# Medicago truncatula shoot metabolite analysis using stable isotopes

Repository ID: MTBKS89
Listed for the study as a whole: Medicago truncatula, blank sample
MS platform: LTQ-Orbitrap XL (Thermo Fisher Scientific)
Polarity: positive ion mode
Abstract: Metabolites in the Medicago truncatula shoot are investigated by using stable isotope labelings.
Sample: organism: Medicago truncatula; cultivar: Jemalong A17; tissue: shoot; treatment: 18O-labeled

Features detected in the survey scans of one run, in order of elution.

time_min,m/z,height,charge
5.96,317.086,1.5e5,-
5.96,377.107,1.5e5,-
5.96,393.127,1.1e5,-
5.98,115.050,3.9e5,-
5.98,316.127,2.8e5,-
5.98,222.029,2.4e5,-
5.98,248.088,2.1e5,-
5.98,309.059,1.2e5,-
5.98,208.973,1.2e5,-
5.98,235.093,1.2e5,-
5.98,285.014,1.2e5,-
5.98,414.104,1.1e5,-
5.98,306.950,1.1e5,-
6.01,266.160,2.3e5,-
6.01,401.039,1.7e5,-
6.01,190.071,1.4e5,-
6.01,265.081,1.1e5,-
6.01,358.185,1.1e5,-
6.03,291.130,4.1e5,-
6.03,134.070,1.5e5,-
6.03,489.157,1.1e5,-
6.05,331.150,6.1e5,1
6.05,177.087,5.5e5,-
6.05,299.118,5.2e5,-
6.05,427.165,4.1e5,1
6.05,343.135,1.9e5,-
6.05,637.231,1.7e5,-
6.05,123.079,1.3e5,-
6.07,280.114,3.9e5,1
6.07,475.178,3.6e5,1
6.07,273.120,3.5e5,-
6.07,249.037,2.9e5,-
6.07,252.108,2.6e5,-
6.07,263.088,2.3e5,-
6.07,245.104,2.1e5,-
6.07,175.060,1.5e5,-
6.07,228.108,1.5e5,-
6.07,163.060,1.3e5,-
6.07,116.071,1.3e5,-
6.07,191.066,1.3e5,-
6.07,238.050,1.2e5,-
6.10,258.110,3.7e5,-
6.10,113.000,3.3e5,-
6.10,193.071,1.1e5,-
6.10,366.064,1.1e5,-
6.10,381.080,1.0e5,-
6.12,148.063,1.7e5,-
6.12,117.044,1.3e5,-
6.12,186.016,1.1e5,-
6.12,490.177,1.0e5,-
6.17,270.202,5.5e5,1
6.17,289.103,2.8e5,1
6.17,300.059,1.0e5,-
6.20,195.087,6.4e5,1
6.20,115.050,3.9e5,1
6.20,159.077,2.8e5,-
6.20,166.053,2.4e5,1
6.20,109.028,2.1e5,-
6.20,144.618,1.9e5,-
6.20,351.224,1.2e5,-
6.20,214.059,1.2e5,-
6.20,168.058,1.0e5,-
6.22,163.133,2.3e5,-
6.22,153.076,2.1e5,-
6.22,177.087,1.9e5,-
6.22,187.037,1.3e5,-
6.28,135.040,3.7e5,-
6.28,207.086,1.8e5,-
6.30,304.162,6.9e5,1
6.30,265.092,2.6e5,-
6.30,263.088,2.5e5,1
6.30,146.081,2.5e5,-
6.30,275.124,1.8e5,-
6.30,152.585,1.3e5,-
6.33,175.108,3.5e5,-
6.33,177.066,3.0e5,1
6.33,177.069,2.5e5,-
6.33,324.115,1.4e5,-
6.33,177.051,1.1e5,-
6.35,178.059,7.1e5,1
6.35,881.282,4.8e5,1
6.35,1057.337,4.5e5,-
6.35,354.114,4.3e5,-
6.35,391.073,2.7e5,1
6.35,1095.293,1.7e5,1
6.35,919.238,1.2e5,-
6.38,202.082,5.6e5,-
6.38,567.119,2.7e5,1
6.38,378.137,2.3e5,1
6.38,1079.319,2.1e5,1
6.38,743.173,1.9e5,1
6.38,135.066,1.6e5,-
6.38,391.064,1.2e5,-
6.38,143.082,1.2e5,-
6.40,121.072,5.9e5,1
6.40,130.050,1.6e5,-
6.40,429.100,1.4e5,-
6.43,191.103,4.9e5,-
6.43,427.096,1.4e5,-
6.43,413.055,1.0e5,-
6.46,129.066,1.6e5,-
6.46,252.974,1.5e5,-
6.46,491.184,1.5e5,-
6.46,237.000,1.4e5,-
6.46,120.077,1.1e5,-
6.49,167.092,1.8e5,-
6.49,171.017,1.3e5,-
6.52,159.051,4.6e5,-
6.52,240.090,3.3e5,-
6.52,541.161,2.1e5,-
6.52,695.234,2.0e5,-
6.52,218.114,2.0e5,-
6.52,557.133,1.5e5,-
6.52,127.050,1.2e5,-
6.55,116.071,5.1e5,-
6.55,255.108,1.2e5,-
6.55,268.141,1.1e5,-
6.55,582.207,1.1e5,-
6.57,817.295,6.3e5,1
6.57,163.060,5.7e5,1
6.57,206.085,4.0e5,-
6.57,544.199,3.9e5,1
6.57,144.066,3.6e5,-
6.57,127.039,3.3e5,-
6.57,517.177,2.4e5,-
6.57,279.048,2.2e5,-
6.57,490.177,2.1e5,-
6.57,241.103,2.0e5,-
6.57,492.182,2.0e5,-
6.57,441.101,1.9e5,1
6.57,175.060,1.8e5,-
6.57,150.065,1.7e5,-
6.57,184.072,1.2e5,-
6.57,886.316,1.2e5,1
6.57,166.053,1.2e5,-
6.57,198.097,1.2e5,-
6.60,321.105,6.3e5,1
6.60,523.188,5.8e5,1
6.60,251.076,5.4e5,1
6.60,289.092,5.2e5,1
6.60,145.050,4.5e5,-
6.60,388.182,4.4e5,1
6.60,1049.340,3.5e5,1
6.60,783.218,3.2e5,1
6.60,505.177,3.2e5,1
6.60,1185.402,3.0e5,-
6.60,1065.314,3.0e5,1
6.60,501.168,2.9e5,-
6.60,362.097,2.7e5,2
6.60,361.135,2.5e5,-
6.60,286.114,2.2e5,-
6.60,307.103,2.0e5,-
6.60,259.082,1.7e5,-
6.60,533.156,1.7e5,2
6.60,843.285,1.7e5,-
6.60,361.148,1.6e5,-
6.60,1159.412,1.5e5,1
6.60,1187.407,1.4e5,-
6.60,317.096,1.4e5,-
6.60,418.156,1.3e5,-
6.60,217.082,1.3e5,-
6.60,859.294,1.1e5,-
6.60,427.131,1.0e5,-
6.63,160.097,5.9e5,-
6.63,162.076,3.2e5,-
6.63,504.193,2.8e5,1
6.63,576.226,2.2e5,-
6.63,170.056,2.0e5,-
6.63,476.198,1.7e5,1
6.63,360.158,1.6e5,-
6.63,280.085,1.5e5,-
6.63,231.134,1.5e5,-
6.63,382.146,1.4e5,-
6.63,270.061,1.1e5,-
6.63,269.087,1.1e5,-
6.66,503.209,3.1e5,-
6.66,238.092,3.1e5,-
6.66,211.552,1.1e5,-
6.66,465.182,1.1e5,-
6.68,644.262,4.7e5,1
6.68,649.217,3.9e5,1
6.68,569.230,3.8e5,-
6.68,105.055,3.6e5,-
6.68,461.173,3.5e5,1
6.68,665.191,2.2e5,-
6.68,627.235,2.0e5,-
6.68,447.171,1.9e5,-
6.68,330.176,1.3e5,-
6.68,443.163,1.1e5,-
6.68,295.114,1.1e5,-
6.71,672.257,1.7e5,-
6.71,175.108,1.7e5,-
6.71,270.119,1.1e5,-
6.74,222.097,6.8e5,1
6.74,207.123,4.6e5,-
6.74,204.087,3.6e5,-
6.74,491.184,2.0e5,-
6.74,205.119,1.9e5,-
6.74,190.119,1.6e5,-
6.74,189.112,1.5e5,-
